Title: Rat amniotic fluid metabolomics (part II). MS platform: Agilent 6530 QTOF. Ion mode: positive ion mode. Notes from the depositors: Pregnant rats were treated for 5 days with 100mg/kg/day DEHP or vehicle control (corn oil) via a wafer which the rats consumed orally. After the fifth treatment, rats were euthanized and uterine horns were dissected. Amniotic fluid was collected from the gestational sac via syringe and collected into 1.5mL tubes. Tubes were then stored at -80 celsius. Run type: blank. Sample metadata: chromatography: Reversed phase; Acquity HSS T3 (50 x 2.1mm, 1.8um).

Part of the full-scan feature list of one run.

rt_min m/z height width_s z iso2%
8.50 885.335 1.0e4 4 2 -
8.50 304.123 5.9e3 6 2 -
8.50 773.232 5.7e3 6 1 51
8.50 347.152 4.9e3 6 - -
8.50 335.124 4.8e3 6 - -
8.50 904.307 4.7e3 5 2 -
8.50 742.243 4.6e3 6 2 -
8.51 431.102 2.1e4 8 1 6
8.51 301.145 6.6e3 5 1 10
8.51 737.255 6.6e3 6 1 34
8.51 297.149 5.6e3 5 - -
8.51 777.243 4.2e3 6 1 -
8.51 747.210 3.7e3 6 1 -
8.52 212.084 1.5e4 8 - -
8.52 731.239 8.3e3 6 1 -
8.52 169.575 5.0e3 8 - -
8.52 473.115 4.9e3 7 1 -
8.52 385.107 3.6e3 5 - -
8.53 203.079 1.8e4 8 1 -
8.53 204.561 4.0e3 8 - -
8.53 162.053 3.6e3 8 - -
8.54 480.213 4.8e3 6 - -
8.55 355.685 4.2e3 4 2 -
8.55 304.212 9.6e3 5 1 -
8.56 465.198 4.8e3 6 - -
8.58 318.053 2.5e4 3 1 -
8.58 492.280 7.3e3 4 2 -
8.58 323.111 3.7e3 4 - -
8.59 632.335 7.1e3 3 2 -
8.59 296.071 5.4e3 4 - -
8.59 347.090 5.3e3 5 1 -
8.60 643.326 3.8e3 3 2 -
8.65 451.215 1.5e4 4 1 -
8.73 143.997 4.2e3 23 - -
8.75 432.282 2.2e4 4 1 6
8.75 227.105 1.2e4 4 2 -
8.79 527.779 9.2e3 5 2 -
8.79 703.037 4.5e3 4 3 -
8.80 527.528 8.6e3 5 2 -
8.83 531.757 1.3e4 4 2 -
8.91 226.082 5.7e3 5 2 -
8.92 235.088 1.9e4 5 2 -
8.92 285.149 1.1e4 5 1 -
8.92 371.147 9.7e3 4 1 -
8.92 205.568 7.9e3 5 2 -
8.92 433.118 7.1e3 5 1 -
8.92 241.159 5.5e3 4 1 -
8.92 183.573 5.4e3 5 2 -
8.93 204.086 4.6e3 5 2 -
8.95 517.750 4.3e3 5 2 -
8.98 143.959 3.6e3 201 - -
9.02 455.235 2.7e4 7 2 -
9.04 184.992 3.6e3 6 - -
9.10 373.122 1.6e4 5 1 8
9.10 456.589 5.2e3 5 3 -
9.15 411.719 1.2e4 6 2 -
9.16 507.236 4.1e3 6 3 -
9.20 743.394 1.3e4 5 1 11
9.20 372.200 7.8e3 5 2 -
9.20 391.174 7.4e3 5 2 -
9.21 525.550 1.6e4 4 3 -
9.21 520.229 1.3e4 4 3 -
9.21 643.330 9.5e3 4 2 -
9.21 394.415 8.5e3 4 2 -
9.21 394.666 7.3e3 4 - -
9.21 512.902 7.1e3 4 3 -
9.28 509.222 3.9e3 5 1 -
9.32 366.192 4.5e3 4 2 -
9.33 712.401 5.1e3 4 2 -
9.33 221.080 5.1e3 5 - -
9.33 181.085 4.7e3 5 1 -
9.35 143.033 6.8e3 2 - -
9.37 495.242 1.3e4 4 1 -
9.39 143.997 4.3e3 32 - -
9.40 489.256 6.2e3 5 2 -
9.40 333.825 5.7e3 4 3 -
9.40 481.760 1.9e4 4 1 -
9.40 538.779 6.5e3 5 2 -
9.40 538.529 6.1e3 5 2 -
9.46 459.281 2.5e4 4 1 5
9.46 476.307 1.9e4 4 1 6
9.46 578.545 1.3e4 5 2 -
9.46 249.118 1.1e4 4 2 -
9.46 578.295 1.1e4 5 2 -
9.46 463.039 4.2e3 5 - -
9.46 543.232 3.7e3 4 1 -
9.49 372.159 7.9e3 5 1 34
9.52 733.329 1.1e4 5 2 -
9.52 501.871 5.1e3 5 3 -
9.53 184.991 3.7e3 5 - -
9.55 204.106 3.8e3 5 - -
9.62 460.735 1.8e4 5 2 -
9.63 142.967 5.0e3 92 - -
9.67 873.876 5.9e3 4 2 -
9.76 242.131 1.2e4 5 1 31
9.80 143.997 4.5e3 43 - -
9.81 498.725 7.1e3 5 2 -
9.83 286.202 2.8e4 5 1 -
9.85 211.130 1.9e4 5 1 -
9.86 554.284 1.2e4 5 2 -
